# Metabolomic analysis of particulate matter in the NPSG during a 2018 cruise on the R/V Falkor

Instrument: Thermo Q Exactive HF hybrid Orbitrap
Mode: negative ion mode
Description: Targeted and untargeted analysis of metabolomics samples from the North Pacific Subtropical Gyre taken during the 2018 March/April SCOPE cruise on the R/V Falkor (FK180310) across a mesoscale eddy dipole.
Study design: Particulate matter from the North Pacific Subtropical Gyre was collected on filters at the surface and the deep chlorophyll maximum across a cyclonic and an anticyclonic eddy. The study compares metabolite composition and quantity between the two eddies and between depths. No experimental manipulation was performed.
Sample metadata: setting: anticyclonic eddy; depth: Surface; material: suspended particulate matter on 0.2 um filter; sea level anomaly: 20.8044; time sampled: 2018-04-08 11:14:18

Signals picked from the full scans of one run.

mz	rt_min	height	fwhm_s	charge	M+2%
90.009	20.36	4.5e5	25	-	-
116.024	20.36	3.7e5	9	-	-
146.071	20.36	2.8e5	17	-	-
172.062	20.36	2.6e5	33	-	-
243.919	20.36	2.5e5	12	-	-
258.909	20.36	2.4e5	12	-	-
363.860	20.36	2.2e5	12	-	-
129.055	20.36	1.7e5	24	-	-
95.985	20.37	1.7e5	10	-	-
833.726	20.39	3.5e5	10	-	-
675.778	20.39	3.0e5	22	-	-
164.046	20.39	3.0e5	28	-	-
651.782	20.39	2.4e5	7	-	-
185.976	20.39	2.3e5	41	-	-
206.911	20.39	2.0e5	12	-	-
60.975	20.39	1.8e5	14	-	-
76.969	20.39	1.8e5	8	-	-
416.900	20.39	1.7e5	20	-	-
670.761	20.39	1.4e5	8	-	-
780.742	20.40	4.6e5	9	-	-
897.705	20.40	1.8e5	16	-	-
82.974	20.42	2.9e5	32	-	-
241.922	20.42	1.8e5	11	-	-
190.943	20.43	6.2e5	103	-	-
568.834	20.45	3.1e5	31	-	-
525.832	20.45	1.8e5	12	-	-
376.371	20.46	3.5e5	14	-	-
719.431	20.46	2.0e5	10	-	-
629.783	20.48	6.2e5	12	-	-
727.252	20.48	3.5e5	11	-	-
312.876	20.48	2.7e5	53	-	-
781.246	20.48	2.6e5	21	-	-
351.874	20.48	2.3e5	4	-	-
101.034	20.48	2.0e5	4	-	-
150.066	20.49	5.7e5	4	-	-
157.051	20.49	5.6e5	9	-	-
147.067	20.49	3.5e5	10	-	-
352.866	20.49	3.2e5	15	-	-
99.019	20.49	2.5e5	11	-	-
113.035	20.49	1.9e5	11	-	-
127.050	20.49	1.8e5	4	-	-
123.019	20.49	1.7e5	11	-	-
287.923	20.49	1.5e5	6	-	-
139.974	20.49	1.4e5	11	-	-
161.046	20.51	2.3e5	8	-	-
207.953	20.51	2.1e5	18	-	-
349.390	20.51	2.1e5	11	-	-
150.030	20.51	1.6e5	9	-	-
621.286	20.52	5.1e5	9	-	-
342.883	20.52	3.6e5	24	-	-
142.962	20.52	1.5e5	8	-	-
418.841	20.54	3.9e5	29	-	-
800.731	20.54	2.8e5	11	-	-
140.046	20.54	2.7e5	6	-	-
71.982	20.54	2.6e5	10	-	-
186.078	20.54	2.5e5	10	-	-
237.932	20.54	2.4e5	17	-	-
166.061	20.54	2.1e5	12	-	-
134.071	20.54	1.8e5	8	-	-
94.029	20.54	1.7e5	9	-	-
190.073	20.54	1.7e5	9	-	-
216.089	20.54	1.6e5	5	-	-
134.972	20.54	1.5e5	8	-	-
431.869	20.55	2.6e5	18	-	-
732.426	20.55	2.5e5	8	-	-
814.231	20.55	2.4e5	8	-	-
76.987	20.55	2.0e5	5	-	-
138.030	20.55	2.0e5	9	-	-
202.073	20.57	2.8e5	7	-	-
246.904	20.57	2.8e5	49	-	-
314.918	20.57	2.4e5	40	-	-
735.749	20.58	3.1e5	28	-	-
516.832	20.59	5.5e5	27	-	-
124.971	20.59	4.1e5	99	-	-
622.796	20.59	4.1e5	23	-	-
651.782	20.59	3.1e5	19	-	-
747.248	20.59	2.7e5	11	-	-
398.361	20.59	2.2e5	4	-	-
822.755	20.59	2.1e5	5	-	-
310.935	20.59	2.0e5	10	-	-
549.319	20.61	5.6e5	9	-	-
821.719	20.61	3.3e5	34	-	-
757.747	20.61	2.2e5	15	-	-
288.887	20.61	1.5e5	11	-	-
873.377	20.62	3.5e5	4	-	-
61.017	20.62	3.4e5	8	-	-
135.944	20.64	2.3e5	7	-	-
75.008	20.67	2.9e5	29	-	-
246.898	20.67	2.6e5	17	-	-
462.868	20.67	2.5e5	6	-	-
614.302	20.67	2.5e5	11	-	-
185.975	20.67	2.4e5	14	-	-
588.299	20.67	2.4e5	8	-	-
376.907	20.67	2.2e5	26	-	-
258.909	20.67	1.8e5	6	-	-
133.051	20.68	5.7e5	5	-	-
549.818	20.68	5.4e5	19	-	-
119.024	20.68	4.8e5	12	-	-
724.772	20.68	4.7e5	20	-	-
699.774	20.68	4.3e5	20	-	-
202.073	20.68	3.6e5	6	-	-
833.724	20.68	3.5e5	31	-	-
814.733	20.68	3.4e5	30	-	-
694.806	20.68	3.2e5	11	-	-
177.078	20.68	2.9e5	10	-	-
822.719	20.68	2.8e5	9	-	-
146.035	20.68	2.6e5	12	-	-
610.795	20.68	2.5e5	5	-	-
667.285	20.68	2.4e5	9	-	-
286.891	20.68	2.3e5	11	-	-
661.788	20.68	2.2e5	7	-	-
60.870	20.70	6.7e5	21	-	-
652.817	20.70	2.2e5	20	-	-
376.869	20.73	3.9e5	22	-	-
568.304	20.73	2.8e5	17	-	-
745.432	20.73	2.4e5	4	-	-
825.060	20.74	3.1e5	12	-	-
507.334	20.74	2.6e5	20	-	-
131.035	20.76	6.3e5	8	-	-
277.925	20.76	6.3e5	66	-	-
121.051	20.76	6.1e5	8	-	-
121.040	20.76	5.4e5	11	-	-
171.960	20.76	4.3e5	66	-	-
431.868	20.76	4.2e5	7	-	-
694.265	20.76	4.0e5	11	-	-
177.946	20.76	3.8e5	23	-	-
133.040	20.76	3.8e5	16	-	-
93.008	20.76	3.7e5	11	-	-
123.018	20.76	3.2e5	7	-	-
137.035	20.76	3.0e5	19	-	-
161.046	20.76	2.9e5	9	-	-
111.019	20.76	2.8e5	8	-	-
150.030	20.76	2.2e5	14	-	-
113.034	20.76	2.1e5	9	-	-
191.057	20.76	1.7e5	7	-	-
549.319	20.77	5.7e5	24	-	-
486.855	20.77	2.4e5	19	-	-
61.009	20.77	1.8e5	6	-	-
73.028	20.77	1.7e5	10	-	-
150.066	20.79	4.9e5	12	-	-
99.019	20.79	3.8e5	8	-	-
343.897	20.79	3.6e5	42	-	-
187.062	20.79	3.3e5	11	-	-
186.078	20.79	3.1e5	11	-	-
243.919	20.79	2.9e5	22	-	-
349.390	20.79	2.6e5	9	-	-
96.008	20.79	2.6e5	22	-	-
663.775	20.79	2.2e5	12	-	-
157.122	20.79	1.9e5	11	-	-
60.974	20.79	1.7e5	11	-	-
112.984	20.79	1.4e5	6	-	-
463.351	20.80	5.3e5	27	-	-
402.373	20.80	4.4e5	54	-	-
704.766	20.80	3.7e5	25	-	-
692.782	20.80	3.7e5	48	-	-
716.756	20.80	3.7e5	11	-	-
60.957	20.80	3.3e5	29	-	-
780.233	20.80	2.6e5	14	-	-
895.368	20.80	2.6e5	9	-	-
311.882	20.80	1.9e5	28	-	-
416.899	20.80	1.9e5	7	-	-
392.855	20.80	1.7e5	8	-	-
516.333	20.82	6.5e5	11	-	-
123.970	20.82	5.0e5	101	-	-
569.814	20.82	5.0e5	4	-	-
376.371	20.82	5.0e5	7	-	-
621.286	20.82	4.8e5	16	-	-
702.097	20.82	4.6e5	14	-	-
675.278	20.82	4.0e5	26	-	-
314.917	20.82	3.2e5	19	-	-
747.247	20.82	3.2e5	18	-	-
867.215	20.82	2.3e5	7	-	-
76.969	20.82	1.8e5	9	-	-
602.803	20.83	5.6e5	11	-	-
800.730	20.83	5.5e5	12	-	-
593.809	20.83	5.3e5	12	-	-
830.729	20.83	5.2e5	8	-	-
167.960	20.83	4.8e5	65	-	-
727.251	20.83	3.9e5	12	-	-
641.282	20.83	3.7e5	16	-	-
462.868	20.83	2.9e5	16	-	-
735.748	20.83	2.3e5	8	-	-
750.761	20.83	2.1e5	7	-	-
419.868	20.83	2.0e5	7	-	-
352.866	20.83	1.6e5	9	-	-
760.085	20.84	5.1e5	18	-	-
782.076	20.84	4.9e5	5	-	-
81.014	20.84	3.0e5	19	-	-
60.947	20.84	2.7e5	16	-	-
61.036	20.84	2.4e5	11	-	-
261.918	20.84	2.2e5	8	-	-
227.948	20.84	1.5e5	7	-	-
588.300	20.86	2.8e5	11	-	-
402.941	20.86	1.4e5	11	-	-
185.975	20.89	2.4e5	10	-	-
768.084	20.90	4.3e5	37	-	-
239.930	20.90	2.6e5	6	-	-
202.073	20.92	3.0e5	7	-	-
189.078	20.92	3.0e5	15	-	-
514.819	20.92	2.9e5	16	-	-
94.029	20.92	2.4e5	10	-	-
270.929	20.93	6.1e5	49	-	-
61.017	20.93	5.6e5	9	-	-
61.017	20.93	2.9e5	11	-	-
874.700	20.93	2.1e5	8	-	-
708.768	20.95	4.9e5	29	-	-
568.835	20.95	4.6e5	22	-	-
843.382	20.95	4.1e5	16	-	-
614.301	20.95	3.7e5	17	-	-
811.763	20.95	3.6e5	34	-	-
788.733	20.95	3.6e5	21	-	-
653.794	20.95	3.5e5	27	-	-
82.974	20.95	2.5e5	8	-	-
845.391	20.95	2.0e5	8	-	-
187.955	20.95	1.8e5	5	-	-
182.955	20.95	1.5e5	9	-	-
789.739	20.96	6.3e5	27	-	-
60.870	20.96	5.6e5	4	-	-
720.768	20.96	4.4e5	52	-	-
727.784	20.96	3.6e5	17	-	-
443.853	20.96	3.5e5	33	-	-
694.806	20.96	3.4e5	12	-	-
369.386	20.96	3.3e5	16	-	-
313.918	20.98	3.6e5	11	-	-
682.124	20.98	3.3e5	33	-	-
342.883	20.98	2.9e5	6	-	-
841.709	20.98	2.7e5	14	-	-
646.790	20.99	5.8e5	12	-	-
108.019	20.99	5.5e5	11	-	-
803.071	20.99	5.1e5	18	-	-
125.035	20.99	5.0e5	16	-	-
833.742	20.99	4.3e5	9	-	-
780.232	20.99	3.4e5	11	-	-
728.261	20.99	2.3e5	10	-	-
90.009	21.01	3.5e5	11	-	-
168.961	21.01	3.3e5	49	-	-
237.932	21.01	3.2e5	23	-	-
111.019	21.01	3.2e5	16	-	-
119.024	21.01	1.9e5	13	-	-
204.970	21.02	3.5e5	51	-	-
895.368	21.02	3.4e5	8	-	-
738.113	21.02	2.6e5	8	-	-
91.021	21.02	1.7e5	8	-	-
537.834	21.04	6.5e5	9	-	-
315.402	21.04	5.8e5	8	-	-
622.295	21.04	4.8e5	35	2	-
682.766	21.04	4.1e5	10	-	-
822.754	21.04	3.8e5	24	-	-
561.320	21.04	2.4e5	11	-	-
246.898	21.04	2.1e5	6	-	-
711.432	21.05	6.2e5	11	-	-
704.107	21.05	5.0e5	30	-	-
270.942	21.05	2.9e5	79	-	-
574.820	21.06	6.5e5	62	-	-
381.880	21.06	5.3e5	26	-	-
99.005	21.06	2.4e5	9	-	-
95.024	21.08	6.4e5	15	-	-
724.774	21.08	6.2e5	14	-	-
752.759	21.08	6.0e5	24	-	-
676.111	21.08	5.8e5	21	-	-
838.392	21.08	5.7e5	31	-	-
720.267	21.08	4.2e5	26	-	-
774.749	21.08	4.1e5	8	-	-
860.715	21.08	3.9e5	18	-	-
164.046	21.08	2.6e5	12	-	-
288.896	21.08	2.5e5	8	-	-
588.299	21.08	2.5e5	4	-	-
139.050	21.08	1.7e5	4	-	-
123.055	21.09	6.7e5	15	-	-
855.725	21.09	6.3e5	26	-	-
60.869	21.09	5.1e5	8	-	-
705.799	21.09	4.1e5	48	-	-
641.283	21.09	3.6e5	8	-	-
66.009	21.09	3.6e5	11	-	-
124.982	21.09	3.6e5	31	-	-
814.234	21.09	3.4e5	48	-	-
60.947	21.09	3.1e5	10	-	-
293.920	21.09	3.1e5	27	-	-
147.067	21.09	3.0e5	21	-	-
82.974	21.09	2.6e5	12	-	-
187.062	21.09	2.5e5	10	-	-
349.884	21.09	2.5e5	6	-	-
113.035	21.09	2.4e5	7	-	-
747.088	21.11	3.6e5	21	-	-
310.935	21.11	2.9e5	38	-	-
399.884	21.12	4.4e5	14	-	-
227.339	21.12	4.3e5	21	-	-
739.427	21.12	4.2e5	21	-	-
610.825	21.12	3.8e5	33	-	-
485.855	21.12	3.5e5	49	-	-
684.109	21.14	6.3e5	10	-	-
508.850	21.14	5.5e5	18	-	-
702.097	21.14	4.6e5	33	-	-
667.285	21.14	4.1e5	18	-	-
752.078	21.14	2.9e5	8	-	-
227.948	21.14	2.9e5	26	-	-
354.936	21.14	2.6e5	23	-	-
419.868	21.14	1.9e5	8	-	-
817.398	21.15	5.5e5	15	-	-
335.398	21.15	4.2e5	41	-	-
352.868	21.15	3.4e5	9	-	-
356.399	21.15	2.7e5	8	-	-
845.726	21.17	5.8e5	26	-	-
527.831	21.17	4.8e5	21	-	-
803.405	21.17	4.4e5	20	3	-
588.800	21.17	3.9e5	17	-	-
747.789	21.17	3.5e5	36	-	-
788.090	21.17	3.1e5	11	-	-
376.907	21.17	2.8e5	33	-	-
750.264	21.17	2.7e5	16	-	-
185.975	21.17	2.5e5	18	-	-
354.892	21.17	2.4e5	18	-	-
202.073	21.17	1.7e5	10	-	-
719.430	21.18	6.5e5	13	-	-
61.115	21.18	6.4e5	27	-	-
60.870	21.18	6.2e5	23	-	-
708.269	21.18	4.7e5	54	-	-
735.748	21.18	3.1e5	16	-	-
114.935	21.18	2.8e5	29	-	-
663.774	21.20	2.9e5	5	-	-
75.008	21.20	2.3e5	8	-	-
724.763	21.21	5.2e5	11	-	-
648.454	21.21	3.0e5	5	-	-
409.381	21.21	2.5e5	12	-	-
187.955	21.21	1.9e5	7	-	-
398.811	21.21	1.5e5	6	-	-
845.225	21.23	6.4e5	43	-	-
246.942	21.23	4.9e5	41	-	-
810.731	21.23	3.9e5	33	-	-
146.979	21.23	3.6e5	50	-	-
514.819	21.23	3.2e5	8	-	-
523.860	21.23	3.1e5	22	-	-
253.927	21.23	2.2e5	9	-	-
376.371	21.24	4.9e5	19	-	-
873.714	21.24	4.3e5	14	-	-
833.722	21.24	3.7e5	17	-	-
614.302	21.24	3.3e5	19	-	-
288.964	21.24	3.0e5	14	-	-
60.957	21.24	2.6e5	25	-	-
652.817	21.24	2.6e5	38	-	-
270.921	21.24	2.3e5	11	-	-
689.444	21.26	4.7e5	26	-	-
516.832	21.26	4.1e5	18	-	-
394.851	21.26	2.2e5	11	-	-
738.114	21.27	4.9e5	12	-	-
102.989	21.27	3.7e5	56	-	-
865.371	21.27	3.3e5	10	-	-
644.298	21.27	3.3e5	12	-	-
507.334	21.27	3.0e5	24	-	-
273.953	21.27	2.6e5	4	-	-
61.010	21.27	1.9e5	11	-	-
139.993	21.28	5.9e5	39	-	-
825.060	21.28	5.7e5	12	-	-
697.440	21.28	4.1e5	25	-	-
626.128	21.28	4.1e5	12	-	-
860.383	21.28	3.2e5	18	-	-
588.300	21.28	3.1e5	22	-	-
343.897	21.28	2.8e5	19	-	-
655.789	21.30	6.3e5	30	-	-
376.869	21.30	5.9e5	15	-	-
454.853	21.30	4.8e5	43	-	-
717.448	21.30	4.3e5	10	-	-
227.339	21.30	3.9e5	17	-	-
349.390	21.30	3.6e5	11	-	-
780.233	21.30	3.5e5	20	-	-
81.990	21.30	3.5e5	42	-	-
874.701	21.30	3.1e5	18	-	-
561.320	21.30	2.8e5	9	-	-
750.263	21.30	2.7e5	10	-	-
60.947	21.30	2.4e5	11	-	-
790.075	21.31	6.4e5	7	-	-
761.251	21.31	5.4e5	37	-	-
878.210	21.31	4.6e5	48	-	-
315.902	21.31	4.0e5	12	-	-
810.072	21.31	3.3e5	5	-	-
740.263	21.31	2.5e5	11	-	-
121.040	21.33	3.1e5	14	-	-
159.067	21.33	2.6e5	6	-	-
187.955	21.33	2.4e5	4	-	-
327.904	21.33	2.3e5	11	-	-
732.761	21.34	6.2e5	15	-	-
805.738	21.34	5.0e5	11	-	-
101.988	21.34	4.6e5	57	-	-
833.741	21.34	3.9e5	11	-	-
788.089	21.34	3.7e5	5	-	-
164.046	21.34	2.6e5	14	-	-
189.078	21.34	2.5e5	14	-	-
112.985	21.34	1.8e5	10	-	-
697.107	21.36	4.7e5	44	-	-
720.266	21.36	3.2e5	10	-	-
135.944	21.36	2.1e5	16	-	-
251.421	21.36	1.9e5	8	-	-
568.303	21.37	4.0e5	13	-	-
841.706	21.37	3.4e5	11	1	-
387.879	21.37	2.9e5	29	-	-
867.215	21.37	2.7e5	10	-	-
416.900	21.37	1.9e5	4	-	-
737.418	21.39	5.9e5	15	-	-
808.061	21.39	5.4e5	17	-	-
724.774	21.39	5.1e5	7	-	-
